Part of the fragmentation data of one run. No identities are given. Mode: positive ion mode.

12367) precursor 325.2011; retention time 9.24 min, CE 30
170.7493/1.00 | 100.2264/0.93 | 72.4872/0.85 | 106.4857/0.73

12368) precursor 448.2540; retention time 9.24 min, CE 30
88.1121/1.00 | 61.7810/0.47 | 143.0967/0.46 | 55.0940/0.43 | 151.4920/0.43 | 110.5551/0.42 | 59.4138/0.40 | 58.1239/0.39 | 118.3367/0.34

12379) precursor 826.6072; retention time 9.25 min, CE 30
184.0732/1.00 | 768.5517/0.05

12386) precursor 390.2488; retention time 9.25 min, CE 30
149.0233/1.00 | 169.0856/0.20 | 71.0856/0.12 | 90.9275/0.09

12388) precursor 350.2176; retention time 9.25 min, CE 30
100.7212/1.00 | 240.1338/0.99 | 246.1557/0.98 | 80.4841/0.91

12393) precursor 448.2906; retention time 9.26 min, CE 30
88.1122/1.00 | 210.9872/0.57 | 52.9839/0.49 | 182.0968/0.49 | 97.0648/0.49 | 260.9070/0.46

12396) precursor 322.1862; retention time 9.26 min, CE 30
99.0440/1.00 | 221.8973/0.90 | 61.2781/0.89 | 212.0943/0.82

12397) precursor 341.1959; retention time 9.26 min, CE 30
247.8982/1.00 | 95.8431/0.97 | 89.7578/0.88

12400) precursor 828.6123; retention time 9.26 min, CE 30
645.4854/1.00 | 146.9817/0.69 | 769.4786/0.24 | 184.0735/0.22 | 623.5009/0.11 | 646.4922/0.09 | 337.2742/0.05

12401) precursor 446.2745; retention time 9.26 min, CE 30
62.9879/1.00 | 384.6095/0.95 | 251.0860/0.87 | 331.1523/0.84

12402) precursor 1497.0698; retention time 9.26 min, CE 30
184.0732/1.00 | 718.5433/0.06 | 719.5430/0.05 | 286.4723/0.04 | 272.6147/0.04 | 156.3778/0.04

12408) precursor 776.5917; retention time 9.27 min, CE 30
184.0733/1.00 | 751.9611/0.07 | 112.1455/0.07 | 86.9864/0.07 | 175.1309/0.07 | 620.5180/0.07

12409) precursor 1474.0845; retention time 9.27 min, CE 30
184.0731/1.00 | 185.0770/0.05 | 756.5448/0.05 | 237.1214/0.03

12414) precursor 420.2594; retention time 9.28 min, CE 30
146.4687/1.00 | 97.8533/0.99 | 57.8492/0.95 | 394.4372/0.89 | 83.4783/0.89

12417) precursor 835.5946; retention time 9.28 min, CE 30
184.0731/1.00 | 185.0765/0.29 | 186.0777/0.16

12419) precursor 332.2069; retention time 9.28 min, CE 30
132.5564/1.00 | 159.2646/0.94 | 243.5978/0.90 | 65.5851/0.87

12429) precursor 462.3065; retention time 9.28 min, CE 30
68.0332/1.00 | 97.0649/0.93 | 145.9431/0.86 | 101.0605/0.83

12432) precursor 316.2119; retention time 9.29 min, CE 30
316.2141/1.00 | 61.2828/0.66

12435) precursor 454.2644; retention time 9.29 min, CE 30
106.4465/1.00 | 112.7066/0.90 | 151.3100/0.86 | 64.6791/0.82 | 146.3486/0.81

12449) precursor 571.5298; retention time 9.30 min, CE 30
71.0857/1.00 | 97.1017/0.79 | 89.0596/0.75 | 85.1014/0.64 | 91.0546/0.57

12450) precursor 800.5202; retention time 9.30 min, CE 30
184.0738/1.00 | 800.5207/0.33 | 575.7478/0.30 | 363.7445/0.29 | 548.1844/0.27

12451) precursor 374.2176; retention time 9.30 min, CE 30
149.7806/1.00 | 62.0235/0.86 | 122.7758/0.82 | 257.9189/0.79 | 168.7290/0.77

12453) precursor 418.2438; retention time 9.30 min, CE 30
122.9382/1.00 | 100.0202/0.94 | 97.0644/0.94 | 51.4572/0.92 | 301.5973/0.91 | 89.6266/0.91 | 64.4970/0.86 | 101.5256/0.85

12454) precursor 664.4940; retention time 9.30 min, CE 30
176.0418/1.00 | 131.0852/0.87 | 463.2370/0.85 | 295.2987/0.78

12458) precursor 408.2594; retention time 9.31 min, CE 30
93.3962/1.00 | 73.0491/0.90 | 66.1840/0.85 | 239.6703/0.83

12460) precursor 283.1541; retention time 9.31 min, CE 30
74.1385/1.00 | 55.3088/0.96 | 56.6824/0.89 | 218.8265/0.86

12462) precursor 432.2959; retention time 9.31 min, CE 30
245.8137/1.00 | 188.4425/0.90 | 65.6074/0.90 | 110.8439/0.87 | 90.9210/0.86

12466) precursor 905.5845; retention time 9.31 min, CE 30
628.5203/1.00 | 342.3108/0.96 | 169.0982/0.95 | 132.2458/0.94 | 138.6199/0.89 | 151.4396/0.86

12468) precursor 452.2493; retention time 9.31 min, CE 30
224.1285/1.00 | 166.7449/0.93 | 290.5786/0.92 | 80.0006/0.87 | 83.6366/0.83 | 162.3518/0.81 | 141.4224/0.74 | 52.2705/0.74

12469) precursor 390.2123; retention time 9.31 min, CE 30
149.0231/1.00 | 63.0547/0.15 | 252.0933/0.14 | 108.9982/0.14

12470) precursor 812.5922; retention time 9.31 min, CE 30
184.0736/1.00 | 585.4912/0.40 | 408.8109/0.15 | 179.8863/0.14 | 185.0442/0.14 | 313.7742/0.13

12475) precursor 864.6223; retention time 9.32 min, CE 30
184.0732/1.00 | 806.5690/0.06

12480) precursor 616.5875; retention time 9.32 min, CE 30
113.5802/1.00 | 589.4328/0.85 | 237.1872/0.84 | 72.1155/0.83 | 66.9013/0.79

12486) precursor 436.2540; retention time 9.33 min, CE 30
149.0240/1.00 | 51.2012/0.74 | 397.9564/0.71 | 179.2044/0.65 | 374.5270/0.63 | 374.5992/0.63

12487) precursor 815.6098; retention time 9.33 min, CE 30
184.0736/1.00 | 146.9818/0.45 | 633.4854/0.42 | 86.0961/0.16 | 757.4736/0.14 | 185.0776/0.12 | 710.4380/0.12 | 92.1279/0.11 | 184.1655/0.11 | 726.9764/0.10 | 313.0295/0.10

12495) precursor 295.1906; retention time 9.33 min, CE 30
123.0805/1.00 | 68.8014/0.77 | 116.3838/0.68 | 175.5127/0.68 | 71.9936/0.66 | 75.6451/0.65

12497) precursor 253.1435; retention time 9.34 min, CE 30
103.7687/1.00 | 67.6618/0.96 | 112.5503/0.95

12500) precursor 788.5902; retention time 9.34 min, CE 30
184.0734/1.00 | 156.1332/0.11 | 207.0603/0.10 | 124.9870/0.09 | 96.9845/0.09

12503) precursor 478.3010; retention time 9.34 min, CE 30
88.1119/1.00 | 118.6587/0.53 | 113.0737/0.52 | 77.2625/0.52 | 155.6000/0.51 | 73.1369/0.50 | 418.6307/0.50 | 91.8219/0.48 | 63.2421/0.48 | 222.7923/0.47

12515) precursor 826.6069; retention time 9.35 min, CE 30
184.0731/1.00

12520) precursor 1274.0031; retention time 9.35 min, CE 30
184.0728/1.00 | 179.1720/0.10 | 653.4221/0.09

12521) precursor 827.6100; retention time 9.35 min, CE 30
645.4851/1.00 | 146.9817/0.63 | 184.0731/0.59 | 769.4720/0.28 | 623.5046/0.12 | 185.0769/0.07 | 645.3477/0.04

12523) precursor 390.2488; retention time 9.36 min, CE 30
149.0230/1.00 | 110.3807/0.18 | 51.7748/0.18 | 109.1015/0.16

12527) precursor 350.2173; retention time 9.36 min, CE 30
258.7115/1.00 | 87.3347/0.94 | 120.2105/0.91 | 94.7005/0.88 | 111.1811/0.87 | 126.2526/0.77

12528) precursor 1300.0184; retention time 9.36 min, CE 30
184.0732/1.00 | 205.8622/0.20 | 808.7768/0.19

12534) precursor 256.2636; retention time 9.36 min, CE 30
256.2643/1.00 | 65.7450/0.33 | 59.1890/0.31 | 163.8384/0.28 | 63.6702/0.26 | 64.0234/0.25 | 112.5199/0.24 | 61.8330/0.23

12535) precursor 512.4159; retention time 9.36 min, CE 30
133.0859/1.00 | 89.0595/0.81 | 321.9663/0.55 | 151.8449/0.48 | 177.2277/0.45

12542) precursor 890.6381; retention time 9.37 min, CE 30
184.0732/1.00 | 832.5822/0.05 | 184.0524/0.04

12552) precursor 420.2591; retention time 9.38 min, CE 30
212.6417/1.00 | 54.2977/0.84 | 88.8078/0.81 | 58.9728/0.78 | 56.2323/0.72 | 51.0739/0.67 | 205.5161/0.67

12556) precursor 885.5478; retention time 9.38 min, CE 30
184.0728/1.00 | 341.3061/0.25 | 625.5170/0.18 | 381.4183/0.14 | 823.8042/0.13

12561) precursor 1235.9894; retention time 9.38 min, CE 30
184.0737/1.00 | 228.0452/0.22

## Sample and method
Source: Caenorhabditis elegans
Mass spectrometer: Thermo Orbitrap ID-X Tribrid
Material: whole worms (day 1 adults)
Method: positive mode lipidomics, C18
Time: day 1 adult
Genotype: wild type
Medium: NGM plates with OP50, 51 mM NaCl
Run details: sample source: C.Elegans tissue
Data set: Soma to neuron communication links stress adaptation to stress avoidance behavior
